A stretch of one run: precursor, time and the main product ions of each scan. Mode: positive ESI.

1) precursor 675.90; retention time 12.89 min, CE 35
675.89	13
658.88	194
657.82	95
656.76	36
640.13	17
602.58	14
599.93	77
598.93	288
598.10	187
596.97	14
581.93	454
580.85	999
579.27	77
564.85	22
562.81	22
561.70	248
544.99	59
544.07	10
505.06	17
490.28	10
487.10	19

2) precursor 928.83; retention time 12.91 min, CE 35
928.73	243
911.97	151
910.89	999
910.20	118
898.99	13
892.82	16
871.05	11
852.52	22
834.93	109
833.96	73
833.07	18
816.76	26
814.81	147
814.02	56
796.69	12
792.94	20
791.85	22
754.89	12
741.07	18
719.53	11

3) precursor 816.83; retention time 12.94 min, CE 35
816.88	88
799.83	38
798.89	313
797.82	95
784.75	25
769.91	36
766.52	28
758.35	50
740.81	415
739.83	119
723.00	999
722.16	216
720.82	195
719.71	39
702.96	413
702.10	181
680.88	367
679.93	69
646.76	50
586.88	30
430.93	27
429.09	40

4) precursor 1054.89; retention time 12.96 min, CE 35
1054.77	42
1036.58	170
1016.79	27
1008.91	30
996.92	25
984.66	35
978.82	158
977.96	33
961.38	111
960.69	999
958.88	56
957.32	26
940.78	188
939.89	89
918.86	116
885.01	101
866.74	176
846.87	27
830.89	37
774.06	25
754.71	27
458.90	48

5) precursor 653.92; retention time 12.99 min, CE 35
654.25	153
636.95	142
636.09	206
635.26	999
626.64	153
610.20	106
595.96	133
577.87	136
577.15	169
575.96	107
560.05	963
558.95	864
557.89	323
556.76	86
539.87	284
539.10	480
532.82	125
517.96	126
516.95	401
486.94	144
423.00	103
387.06	195

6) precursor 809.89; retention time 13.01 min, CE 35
794.82	75
793.93	299
792.90	914
792.25	94
790.78	16
774.95	71
770.80	20
768.87	16
742.44	18
735.80	34
734.94	118
733.99	176
719.08	22
717.91	223
716.91	999
715.13	21
697.95	129
697.23	154
680.97	37
676.13	30
674.89	34
622.97	99

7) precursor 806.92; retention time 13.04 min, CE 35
807.01	122
789.67	119
788.84	899
787.12	36
770.69	201
750.13	115
730.35	103
712.94	999
711.89	199
710.89	89
710.01	69
704.97	51
693.11	519
692.12	235
675.23	48
674.60	57
671.09	95
666.93	27
634.90	62
620.36	28
618.89	33
579.07	32

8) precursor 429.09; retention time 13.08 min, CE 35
411.02	20
358.66	121
357.63	12
352.75	13
341.08	999
334.89	97
318.87	68
293.17	21
208.92	11

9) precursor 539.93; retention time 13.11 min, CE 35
523.00	999
522.39	281
521.10	38
463.63	20
462.70	17
446.82	11
445.94	175
445.26	51
428.90	21

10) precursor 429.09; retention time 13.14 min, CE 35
410.97	33
358.75	78
358.07	40
357.12	10
352.93	13
341.18	999
335.07	90
319.01	50
292.97	22
209.00	15

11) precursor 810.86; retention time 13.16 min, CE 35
810.67	181
794.78	150
793.83	419
792.84	728
774.99	78
770.90	28
754.21	42
735.73	64
734.62	63
733.94	79
718.00	386
716.93	999
715.65	56
697.86	212
697.14	146
680.74	49
679.74	29
676.05	69
675.02	67
640.34	29
624.14	33
623.00	42

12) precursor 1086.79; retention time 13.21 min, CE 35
1071.06	67
1070.40	286
1069.55	163
1042.73	91
1031.11	66
994.83	997
993.73	169
991.61	226
990.95	161
974.79	519
973.99	999
973.38	869
957.14	62
956.42	86
953.01	499
951.64	61
921.51	86
919.35	57
880.90	89
829.00	59
795.62	55
680.84	383

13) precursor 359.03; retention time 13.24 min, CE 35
358.78	59
350.15	11
344.72	18
343.03	45
342.29	37
341.08	999
327.01	112
289.17	11
288.17	57
287.04	28
285.99	16
271.04	96
269.97	257
268.98	156
268.02	93
266.88	24
265.07	44

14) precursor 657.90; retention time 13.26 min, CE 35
657.51	60
641.86	76
640.98	461
639.93	273
626.82	46
622.94	124
602.93	41
586.87	73
583.00	162
582.37	201
581.36	53
565.04	999
564.25	243
562.64	307
561.54	78
544.86	859
543.78	303
540.36	49
539.74	57
526.93	91
522.75	199
470.87	106

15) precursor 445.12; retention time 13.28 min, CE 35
444.93	191
443.34	21
435.47	43
429.18	999
428.46	505
427.10	960
426.36	158
424.89	60
413.53	26
409.15	32
402.83	23
401.12	24
389.87	49
387.28	21
372.22	70
369.06	34
358.45	29
352.11	27
351.08	151
341.20	298
331.11	224
323.54	23

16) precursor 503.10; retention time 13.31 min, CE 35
503.42	12
493.63	26
485.94	19
484.90	194
483.04	20
473.07	26
470.88	19
426.95	78
426.13	19
415.15	320
408.97	181
389.03	38
375.09	13
357.99	16
341.11	160
327.20	15
298.88	76
298.21	41
281.14	999
265.08	67
221.02	109
158.91	29

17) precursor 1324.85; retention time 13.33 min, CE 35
1306.59	270
1302.44	77
1249.48	63
1230.71	999
1230.05	596
1228.93	202
1210.82	620
1209.88	302
1188.79	929
1186.71	81
1161.81	69
1157.93	54
1156.40	122
1154.48	129
1143.59	87
1135.08	151
1119.70	168
1053.00	228
1025.10	54
933.76	147
879.47	97
728.98	76

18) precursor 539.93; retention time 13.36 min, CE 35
539.94	72
531.25	10
530.43	13
522.96	999
522.13	408
520.39	14
463.79	14
462.87	19
445.97	207
445.33	101
428.87	41
426.04	12

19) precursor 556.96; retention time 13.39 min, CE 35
556.68	87
540.79	16
539.89	999
539.05	481
537.94	14
536.99	91
535.98	13
525.54	11
521.24	32
512.93	13
499.58	16
481.02	13
480.10	21
478.94	11
462.97	223
461.83	10
443.01	119
442.38	20
424.81	10
421.00	36
406.34	14

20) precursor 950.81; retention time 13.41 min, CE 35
933.84	24
932.83	137
932.03	76
880.31	29
875.15	39
874.50	63
856.89	633
855.50	115
854.38	32
851.34	35
836.80	999
814.78	340
784.76	35
782.84	39
763.02	44
759.79	28
743.03	34
721.88	43
670.99	32
598.79	26
450.82	29
436.72	24

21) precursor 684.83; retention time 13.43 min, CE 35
684.88	18
667.73	15
666.94	140
666.11	114
665.10	26
608.68	63
608.03	63
606.95	12
606.21	14
590.99	999
590.00	84
588.86	172
573.08	15
571.06	234
570.09	45
562.42	11
548.94	42
548.34	30
496.96	57
494.94	28
429.05	33
341.02	31

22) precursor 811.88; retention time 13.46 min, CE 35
811.79	45
799.53	30
798.43	27
794.64	89
793.80	383
792.81	383
775.91	32
764.34	21
736.51	24
735.38	47
734.44	87
717.91	363
716.91	999
714.73	52
698.00	350
697.02	259
696.29	25
681.05	31
678.91	28
675.87	58
674.84	115
539.09	19

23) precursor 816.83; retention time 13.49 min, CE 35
816.82	46
799.65	49
798.67	353
797.73	174
780.59	59
769.93	46
758.89	42
756.56	37
740.64	224
739.47	37
722.86	999
721.75	162
720.74	236
719.64	50
702.81	483
701.86	183
697.81	32
681.03	295
679.88	91
628.86	64
431.09	57
428.87	58

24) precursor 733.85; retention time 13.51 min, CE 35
717.76	75
716.83	999
715.84	162
706.91	29
689.89	45
678.37	30
674.49	412
673.75	40
658.94	67
657.84	96
656.47	110
641.46	69
640.78	620
639.82	185
638.68	90
621.07	101
620.29	192
598.86	132
598.05	55
592.74	35
568.99	30
332.97	122

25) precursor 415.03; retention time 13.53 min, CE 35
399.07	41
396.99	71
344.89	116
344.08	38
327.00	999
321.00	23
301.13	18

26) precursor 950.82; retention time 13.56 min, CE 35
933.93	44
932.77	148
932.03	159
930.00	48
921.84	52
915.06	72
887.30	68
875.33	81
874.63	139
856.96	533
856.15	259
854.63	175
836.99	999
835.91	295
832.60	46
814.92	594
814.15	124
763.11	56
742.64	81
720.13	55
691.26	66
505.18	51

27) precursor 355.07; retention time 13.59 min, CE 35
339.18	46
337.02	14
284.97	173
269.10	22
267.04	999

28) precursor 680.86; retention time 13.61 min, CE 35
680.67	52
662.92	147
661.95	48
660.00	41
635.03	18
623.22	13
604.64	125
603.59	40
589.07	17
586.98	999
586.15	137
584.77	27
567.09	49
566.41	30
565.65	26
544.86	14
492.99	76
431.15	10
401.25	10
337.01	22

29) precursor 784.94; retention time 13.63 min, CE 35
784.91	75
775.68	29
769.24	32
767.64	346
766.58	999
765.23	47
748.67	28
708.99	74
708.16	93
706.71	42
690.90	861
689.72	50
688.78	61
687.79	31
670.97	467
670.06	263
668.95	78
649.03	169
647.75	58
618.75	45
596.84	39
574.89	38

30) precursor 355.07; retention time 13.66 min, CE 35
339.13	46
336.94	14
285.00	182
269.07	18
267.01	999

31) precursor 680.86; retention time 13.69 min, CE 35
680.77	30
665.36	11
664.61	17
663.62	24
662.92	118
662.19	72
661.13	13
660.12	48
653.14	15
623.46	28
605.13	34
604.46	65
603.19	15
586.89	999
585.00	21
584.12	16
567.06	36
566.40	17
545.00	29
492.90	61
431.03	24
336.94	16

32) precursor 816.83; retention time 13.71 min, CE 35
801.96	522
799.93	46
799.08	779
798.20	204
797.58	136
794.43	272
780.61	71
759.13	67
749.09	69
740.62	306
739.85	67
722.99	999
722.13	281
720.74	312
702.86	646
702.16	214
701.52	109
684.67	46
680.88	349
679.85	110
646.51	70
628.88	65

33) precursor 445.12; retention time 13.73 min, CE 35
444.87	139
443.51	39
436.34	34
435.32	134
433.52	18
429.04	756
427.78	96
426.90	999
424.99	114
422.39	23
409.14	20
400.64	32
387.96	50
387.33	201
372.09	38
368.87	31
357.08	19
351.93	39
351.01	144
341.04	160
331.00	43
309.11	43

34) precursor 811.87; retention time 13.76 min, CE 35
797.64	97
796.30	148
795.21	336
794.59	63
793.70	999
792.81	422
788.74	151
780.28	96
774.51	64
754.34	47
735.56	37
734.27	78
717.90	314
716.90	744
715.94	77
714.72	26
697.96	351
697.13	207
679.14	28
675.93	73
674.84	38
623.06	68

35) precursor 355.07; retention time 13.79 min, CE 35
339.17	38
336.96	20
285.01	162
269.08	16
267.01	999

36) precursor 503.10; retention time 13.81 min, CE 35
503.25	24
493.52	103
492.43	60
488.85	21
486.04	55
484.78	366
480.78	42
472.94	46
472.22	26
456.86	21
446.12	21
415.08	316
408.91	105
388.88	55
341.13	122
327.07	28
298.81	50
298.15	26
281.11	999
265.13	38
238.34	21
221.12	125

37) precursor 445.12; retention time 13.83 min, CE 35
444.77	121
435.65	86
429.05	553
427.89	97
426.89	999
424.95	37
417.28	28
415.18	24
414.27	19
399.05	72
397.86	16
387.96	96
387.19	217
358.51	43
350.97	95
348.98	18
348.27	17
341.06	107
331.07	188
308.98	28
293.10	18
260.36	23

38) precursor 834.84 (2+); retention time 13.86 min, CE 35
834.78	114
820.54	157
819.56	263
818.80	593
817.61	365
816.87	953
816.03	476
811.72	255
806.36	301
802.49	225
798.83	65
774.58	48
740.90	318
740.20	199
738.94	74
737.88	93
720.76	999
719.77	202
702.44	144
699.00	51
698.14	71
697.23	55

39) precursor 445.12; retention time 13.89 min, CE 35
444.94	164
436.30	79
435.18	86
429.12	910
428.00	153
426.97	999
424.82	64
423.04	33
419.70	77
417.52	64
410.61	25
400.40	24
389.17	23
387.97	114
387.22	238
372.12	23
351.91	20
350.89	109
341.12	153
331.11	74
223.06	33
178.94	18

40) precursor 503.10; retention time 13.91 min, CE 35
502.82	91
494.42	73
493.63	74
492.68	84
485.93	22
485.00	251
484.27	75
473.26	46
472.42	58
467.18	31
437.05	24
426.62	46
414.98	249
408.86	142
391.07	24
388.99	33
341.15	109
298.94	36
298.27	22
281.09	999
265.08	49
221.15	108

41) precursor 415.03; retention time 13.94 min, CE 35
399.15	35
397.98	11
396.98	75
396.36	14
344.81	107
344.05	21
326.98	999
320.94	22
301.06	25

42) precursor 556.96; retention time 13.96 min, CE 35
557.08	96
548.37	99
547.47	201
546.43	154
542.47	65
541.16	79
540.05	962
538.98	999
538.20	228
536.92	73
536.24	71
521.14	73
515.91	57
499.91	123
499.28	138
490.93	96
463.05	522
462.05	70
460.72	71
443.06	335
442.19	72
421.17	103

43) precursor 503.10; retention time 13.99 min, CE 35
502.79	48
493.92	169
493.03	126
492.15	22
485.77	51
484.80	304
483.08	31
472.48	39
466.93	42
459.04	28
445.34	25
426.81	33
415.16	386
409.93	28
408.95	150
389.08	84
341.10	102
298.79	90
281.18	999
265.11	35
221.25	127
158.94	22

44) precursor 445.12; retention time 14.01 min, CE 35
444.84	109
443.37	35
436.40	110
435.32	166
429.08	988
428.09	121
427.04	999
426.41	161
424.92	31
417.09	33
414.57	41
408.89	42
405.69	30
399.14	82
389.81	30
388.42	82
387.32	574
372.19	31
351.05	185
341.13	171
331.03	234
281.13	26

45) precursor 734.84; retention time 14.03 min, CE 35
734.91	111
725.31	26
724.24	31
720.32	65
717.76	36
716.90	359
716.16	164
715.14	49
675.56	86
674.47	999
658.61	31
657.53	62
656.51	263
640.99	170
640.30	57
620.97	63
620.03	54
603.60	27
602.83	23
598.70	47
463.21	37
333.02	72

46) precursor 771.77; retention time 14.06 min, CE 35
771.73	85
754.66	300
753.83	545
752.86	999
751.17	183
745.67	133
735.92	111
734.64	88
728.26	83
722.52	144
711.44	191
695.78	96
694.60	308
677.82	653
676.89	785
657.94	389
656.96	759
635.82	164
634.94	299
628.29	123
583.13	157
431.27	116

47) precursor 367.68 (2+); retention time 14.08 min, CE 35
359.81	10
358.91	999
350.90	29
350.07	89
348.93	75
338.84	13
337.91	711
329.06	28
326.90	51
273.15	14

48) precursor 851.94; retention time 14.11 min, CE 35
836.70	490
835.78	57
834.37	999
833.40	458
832.21	567
830.98	694
829.21	429
827.81	405
820.95	47
814.13	41
794.41	65
775.67	66
774.65	41
759.21	34
757.88	117
756.93	150
755.64	48
754.81	54
737.78	225
736.70	147
719.93	49
714.93	204

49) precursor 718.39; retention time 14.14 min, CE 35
705.76	35
701.66	202
700.68	999
700.06	242
683.63	102
682.55	35
674.49	25
660.62	27
659.48	19
658.50	506
642.38	20
641.57	57
640.60	53
624.89	93
624.02	52
605.01	26
603.90	57
562.43	411
545.44	21
544.33	54
465.44	22
447.33	36

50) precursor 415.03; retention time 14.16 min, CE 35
414.89	16
406.27	14
405.46	14
399.09	47
398.09	11
397.07	71
396.41	35
384.66	11
344.77	111
343.95	12
327.04	999
320.96	28
301.03	32

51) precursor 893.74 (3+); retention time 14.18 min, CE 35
918.64	140
881.34	134
876.33	95
875.55	255
874.69	639
873.46	659
872.04	203
871.35	311
869.56	253
867.52	271
864.84	460
845.62	293
835.64	225
799.79	95
798.86	325
796.72	85
780.07	102
779.03	999
778.34	82
760.93	113
757.89	137
756.92	300

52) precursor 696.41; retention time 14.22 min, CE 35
679.50	999
678.53	975
662.57	102
661.65	77
660.73	19
645.58	26
644.63	16
619.58	26
618.56	46
603.00	21
601.99	16
568.46	23
523.36	14
522.62	12
522.00	18
497.46	72
480.45	29
463.40	17
437.49	14
272.36	16
255.27	15
226.16	35

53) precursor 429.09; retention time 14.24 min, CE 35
420.54	14
419.62	34
411.88	13
410.92	65
410.22	17
371.79	137
358.69	112
357.82	18
341.00	999
335.00	28
319.00	57
315.01	28
293.08	59
209.04	12

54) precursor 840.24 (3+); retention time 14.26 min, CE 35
826.01	92
824.44	999
822.56	225
821.85	424
820.85	601
819.85	78
819.14	669
817.59	461
815.54	289
814.81	270
811.93	292
782.79	79
779.38	57
747.01	62
745.96	197
745.00	63
743.63	98
742.55	82
725.69	460
720.66	53
703.79	129
702.37	57

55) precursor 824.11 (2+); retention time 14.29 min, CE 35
823.87	62
811.22	134
810.03	125
809.01	325
808.23	872
806.05	999
804.98	556
801.90	727
801.07	145
799.32	369
798.03	227
795.71	394
793.97	166
788.48	76
786.49	224
785.69	61
763.19	104
730.97	69
729.83	257
727.63	154
709.80	361
687.89	65

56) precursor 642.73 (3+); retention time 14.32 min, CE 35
633.96	135
633.23	170
630.91	125
627.42	173
625.91	171
624.84	952
623.90	926
621.72	85
618.72	111
595.33	171
584.97	198
549.05	999
548.04	447
545.37	99
528.91	284
528.10	737
527.16	100
506.89	90
461.31	209
460.46	87
432.41	100
431.25	146

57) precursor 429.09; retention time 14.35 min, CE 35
429.07	16
420.43	19
419.50	26
410.96	59
410.26	15
398.85	15
371.93	99
371.29	22
359.02	45
358.23	77
357.28	15
341.07	999
335.03	49
319.00	67
314.92	16
293.13	61
208.97	14

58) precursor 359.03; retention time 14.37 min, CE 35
358.99	74
350.99	360
349.95	188
344.66	10
343.02	44
342.03	71
341.01	999
337.90	259
329.70	154
328.57	28
327.15	97
322.65	13
320.59	11
288.08	59
287.14	63
286.14	19
271.05	83
270.11	219
269.10	128
268.23	100
265.12	32

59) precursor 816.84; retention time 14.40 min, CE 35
804.34	34
803.53	78
802.36	145
801.69	240
800.91	999
799.02	332
797.99	363
796.94	82
795.68	343
793.94	170
780.69	38
759.01	57
741.05	38
740.19	35
722.90	354
721.63	94
720.57	208
702.81	285
701.94	99
680.99	109
680.18	48
660.44	41

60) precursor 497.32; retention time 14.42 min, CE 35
488.79	118
488.05	216
487.42	294
482.85	83
480.34	942
479.17	999
478.49	180
467.30	158
439.80	396
402.94	302
400.36	160
394.17	118
383.15	117
352.33	92
323.24	118
305.28	237
272.28	914
255.16	767
254.10	256
226.20	172
212.22	378
175.06	202

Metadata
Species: Homo sapiens
Acquired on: Thermo LTQ XL
Fraction: gel slice K
Method: gel loaded with 2ug_Protein
Treatment: exercise on treadmill
Material: sweat
This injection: chromatography: Reversed phase; Easy-Spray PepMap 50µm x 150µm, 100Å, 2µm
Dataset: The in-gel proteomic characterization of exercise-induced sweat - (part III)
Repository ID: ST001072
